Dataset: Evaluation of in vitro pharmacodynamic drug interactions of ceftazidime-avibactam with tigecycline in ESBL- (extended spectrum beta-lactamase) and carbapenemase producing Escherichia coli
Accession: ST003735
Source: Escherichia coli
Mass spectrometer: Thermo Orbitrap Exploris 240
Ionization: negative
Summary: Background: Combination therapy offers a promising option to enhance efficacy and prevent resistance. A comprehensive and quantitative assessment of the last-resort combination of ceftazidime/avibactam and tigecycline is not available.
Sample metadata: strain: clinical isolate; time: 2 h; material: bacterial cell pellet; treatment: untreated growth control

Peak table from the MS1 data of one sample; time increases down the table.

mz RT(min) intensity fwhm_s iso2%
131.035 11.08 3.1e5 5 -
278.019 11.09 1.4e5 81 -
132.868 11.10 3.1e5 7 -
61.018 11.12 1.9e6 2 -
276.023 11.15 3.7e5 87 -
134.895 11.16 6.5e5 3 -
116.929 11.16 5.4e5 2 -
131.035 11.18 2.8e5 25 -
272.883 11.18 1.6e5 27 -
83.025 11.19 3.9e5 34 -
106.041 11.19 1.6e5 3 -
160.083 11.20 8.1e5 16 -
268.086 11.20 3.0e5 6 4
208.935 11.20 1.5e5 73 -
350.041 11.23 8.8e4 12 -
306.153 11.23 7.7e4 8 -
635.142 11.25 4.0e5 6 -
410.062 11.25 1.2e5 12 -
651.117 11.25 8.4e4 6 -
406.003 11.26 6.6e5 4 9
272.089 11.26 4.2e5 5 -
344.033 11.26 4.2e5 9 9
613.160 11.26 3.7e5 5 -
653.139 11.26 2.5e5 5 -
657.125 11.26 1.5e5 8 -
288.066 11.26 1.5e5 6 -
675.121 11.26 9.6e4 6 -
114.056 11.26 7.4e4 9 -
328.059 11.27 1.3e6 10 4
155.002 11.27 5.7e5 17 -
307.075 11.27 4.3e5 6 -
135.895 11.27 1.7e5 14 -
76.520 11.27 1.1e5 6 -
325.991 11.27 9.0e4 4 -
245.114 11.28 4.8e5 6 -
73.030 11.28 4.6e5 16 -
187.025 11.28 8.9e4 4 -
636.146 11.28 8.8e4 6 -
695.080 11.28 7.6e4 8 -
428.059 11.29 1.4e5 9 -
